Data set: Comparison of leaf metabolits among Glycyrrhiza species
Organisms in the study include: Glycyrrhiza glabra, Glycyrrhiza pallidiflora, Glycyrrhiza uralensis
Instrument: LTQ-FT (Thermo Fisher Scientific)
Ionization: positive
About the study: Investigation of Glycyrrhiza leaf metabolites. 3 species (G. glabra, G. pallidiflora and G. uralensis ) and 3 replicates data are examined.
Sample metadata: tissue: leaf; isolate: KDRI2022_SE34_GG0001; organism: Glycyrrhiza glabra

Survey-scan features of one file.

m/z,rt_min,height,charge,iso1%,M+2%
235.181,38.51,1.6e5,1,14,-
533.129,38.54,5.5e5,1,17,-
508.254,38.56,3.7e5,1,33,-
1123.679,38.68,1.8e5,-,-,-
841.423,38.72,7.9e5,1,44,9
910.372,38.72,3.8e5,1,52,19
569.294,38.72,3.6e5,1,26,-
564.338,38.72,3.1e5,1,23,-
376.038,38.72,2.3e5,1,20,87
915.328,38.72,2.1e5,1,48,11
841.405,38.72,1.7e5,1,49,-
841.376,38.72,1.6e5,1,44,13
893.346,38.75,2.0e5,1,50,19
726.392,38.82,3.4e5,1,36,-
731.347,38.82,2.7e5,1,32,-
691.355,38.82,2.0e5,1,32,-
702.307,38.85,1.2e6,1,35,8
702.274,38.85,2.5e5,1,30,5
702.294,38.85,1.8e5,1,30,-
594.255,38.87,3.7e5,1,26,5
577.228,38.87,2.4e5,1,28,-
589.192,38.95,3.7e5,1,24,5
591.208,38.98,1.9e5,1,24,-
235.181,38.98,1.4e5,-,-,-
827.444,39.03,1.0e6,1,56,16
827.398,39.03,2.5e5,1,48,15
827.427,39.03,2.3e5,1,47,-
849.426,39.03,1.6e5,1,45,-
943.491,39.16,5.7e5,1,49,15
585.289,39.16,4.5e5,1,23,4
580.333,39.16,4.0e5,1,34,4
730.302,39.19,1.7e5,1,27,-
273.076,39.34,3.2e5,1,22,-
313.144,39.34,2.1e5,1,25,-
357.133,39.51,2.2e6,1,2,3
339.123,39.51,1.0e6,1,33,-
357.125,39.51,5.9e5,1,20,2
358.137,39.51,5.2e5,1,11,-
357.130,39.51,3.7e5,1,24,16
339.115,39.51,2.5e5,1,30,-
339.120,39.51,1.7e5,-,-,-
271.060,39.54,5.2e5,1,23,-
271.055,39.54,1.4e5,-,-,-
271.060,39.59,1.0e6,1,14,-
271.055,39.59,2.7e5,1,6,-
341.138,39.64,2.1e5,1,30,-
1045.559,39.66,4.6e5,1,53,15
379.191,39.74,1.5e5,-,-,-
374.196,39.76,8.5e5,1,17,-
339.159,39.76,4.0e5,1,24,-
357.170,39.76,2.4e5,1,25,-
374.187,39.76,1.6e5,1,19,-
379.152,39.83,5.4e5,1,18,-
453.225,39.85,3.0e5,1,23,-
609.281,39.89,2.7e5,1,35,-
302.074,39.89,1.9e5,-,-,-
376.038,39.89,1.8e5,1,20,-
301.071,39.92,7.5e5,1,2,-
356.121,39.92,2.6e5,-,-,-
301.064,39.92,2.3e5,1,20,-
965.511,39.92,1.8e5,1,46,13
943.528,39.94,7.0e5,1,49,15
943.468,39.96,1.4e5,1,50,18
355.118,39.98,2.6e6,1,2,1
675.267,39.98,1.8e5,1,34,-
355.109,40.00,5.5e5,1,11,3
356.121,40.00,5.1e5,1,6,-
709.229,40.04,8.1e5,1,39,8
337.107,40.04,4.0e5,1,24,-
726.256,40.04,1.7e5,1,38,-
709.216,40.04,1.4e5,1,34,-
355.118,40.07,2.4e6,1,2,1
301.071,40.10,4.2e5,-,-,-
337.108,40.13,1.6e5,-,-,-
376.039,40.18,1.4e5,-,-,-
553.299,40.25,8.2e5,1,29,4
513.306,40.25,7.1e5,1,22,4
548.343,40.25,3.7e5,1,31,-
374.196,40.25,3.1e5,1,17,-
351.253,40.25,1.7e5,1,27,-
1123.680,40.25,1.7e5,1,81,27
399.108,40.39,2.8e5,1,11,-
385.128,40.54,1.1e6,1,19,3
385.118,40.54,1.9e5,1,20,-
367.118,40.54,1.5e5,1,24,-
357.170,40.62,1.6e5,1,26,-
564.338,40.68,1.2e6,1,32,4
564.317,40.68,1.9e5,1,30,-
529.301,40.68,1.5e5,1,34,-
569.294,40.70,8.6e5,1,30,4
376.038,40.70,1.5e5,-,-,-
569.272,40.70,1.5e5,1,26,5
913.517,40.73,3.0e5,1,55,14
843.454,40.73,1.9e5,1,42,-
653.312,40.77,2.3e5,1,41,-
315.159,40.79,1.4e6,1,19,-
315.152,40.79,3.0e5,1,20,-
587.228,40.82,1.5e5,1,23,-
315.159,40.84,1.3e6,1,24,-
551.283,40.84,3.0e5,1,30,-
301.071,40.86,3.0e5,1,23,-
585.212,40.86,1.4e5,1,27,11
315.162,40.93,2.0e5,-,-,-
371.186,41.03,1.6e5,1,22,-
355.118,41.05,1.7e6,1,21,2
355.109,41.09,4.0e5,1,19,2
355.119,41.17,6.5e5,1,18,-
573.197,41.17,1.8e5,1,24,-
301.071,41.24,1.0e6,1,25,2
301.064,41.24,3.1e5,1,20,-
301.068,41.24,1.4e5,1,28,13
376.038,41.26,1.6e5,1,25,-
395.222,41.28,2.5e5,1,22,-
309.149,41.28,2.3e5,1,24,-
383.222,41.30,3.4e6,1,22,3
365.211,41.33,1.4e6,1,3,-
1069.560,41.33,9.5e5,1,57,20
384.225,41.33,8.5e5,1,12,-
383.212,41.33,5.9e5,1,26,5
366.215,41.33,3.6e5,-,-,-
365.202,41.33,2.5e5,1,23,-
747.427,41.33,1.4e5,1,41,-
301.071,41.37,2.7e5,-,-,-
400.249,41.37,1.6e5,1,25,-
309.149,41.39,1.4e5,-,-,-
384.225,41.41,4.7e5,-,-,-
357.133,41.48,8.4e5,1,2,3
357.125,41.48,2.3e5,1,18,-
358.137,41.48,1.7e5,1,13,-
374.196,41.66,4.0e5,1,24,-
357.170,41.71,1.3e6,1,26,4
730.360,41.71,4.5e5,1,38,8
357.161,41.71,3.5e5,1,24,-
357.166,41.71,1.9e5,1,33,27
609.281,41.80,2.1e5,-,-,-
355.117,41.80,1.6e5,1,22,-
1123.679,41.80,1.5e5,-,-,-
355.118,41.82,1.4e5,1,25,-
299.164,41.87,2.9e5,1,27,-
430.259,41.89,1.7e5,1,29,-
395.222,41.91,2.5e5,1,16,-
413.232,41.91,1.6e5,1,30,-
357.133,41.96,1.6e5,1,20,-
353.102,41.98,7.8e5,1,22,-
353.094,41.98,1.6e5,1,26,-
383.222,41.98,1.5e5,1,30,-
416.207,42.00,2.0e5,1,42,-
593.276,42.06,5.9e5,1,43,-
1039.549,42.06,4.9e5,1,68,20
677.375,42.06,2.9e5,1,31,-
376.038,42.06,1.6e5,1,19,81
694.402,42.09,5.5e5,1,38,7
429.227,42.09,1.7e5,1,30,-
330.179,42.15,3.6e5,1,18,-
681.343,42.17,7.2e5,1,38,10
329.168,42.17,6.7e5,1,20,3
329.172,42.17,5.3e5,1,10,13
699.357,42.17,5.3e5,1,33,7
273.112,42.17,4.7e5,1,13,-
397.238,42.17,3.2e5,1,26,-
359.149,42.17,2.9e5,1,19,-
315.159,42.17,2.3e5,1,20,-
681.312,42.17,1.6e5,1,36,-
330.178,42.19,6.6e5,1,8,-
329.179,42.19,2.6e5,-,-,-
698.370,42.19,2.1e5,1,35,85
329.175,42.24,2.7e6,1,2,2
259.097,42.24,4.6e5,1,12,-
399.144,42.26,4.3e5,1,17,-
273.112,42.26,2.9e5,-,-,-
259.092,42.26,1.4e5,1,9,-
383.113,42.30,2.0e5,1,24,5
399.217,42.32,2.1e5,1,15,-
416.207,42.36,3.5e5,1,16,-
421.162,42.36,3.5e5,1,29,4
1123.679,42.41,1.8e5,-,-,-
355.117,42.52,2.0e6,1,22,1
356.121,42.52,4.3e5,-,-,-
355.109,42.55,5.2e5,1,20,3
355.118,42.57,2.2e6,1,19,1
425.196,42.61,2.2e6,1,30,4
407.185,42.61,5.7e5,1,28,-
425.184,42.61,5.0e5,1,27,2
425.191,42.61,3.2e5,1,34,29
357.133,42.66,1.1e6,1,23,3
357.125,42.66,3.1e5,1,18,-
357.130,42.66,1.6e5,1,25,21
299.092,42.68,1.8e5,1,27,-
923.501,42.68,1.4e5,1,58,-
357.134,42.73,6.2e5,1,7,-
257.076,42.75,1.5e6,1,10,2
381.206,42.75,6.0e5,1,27,-
355.119,42.75,3.1e5,-,-,-
381.196,42.75,1.4e5,1,22,-
463.209,42.80,3.9e5,-,-,-
298.107,42.80,1.5e5,-,-,-
257.080,42.82,3.5e6,1,20,2
257.077,42.82,1.5e6,1,13,2
329.175,42.82,1.6e5,-,-,-
257.081,42.86,3.4e6,1,21,2
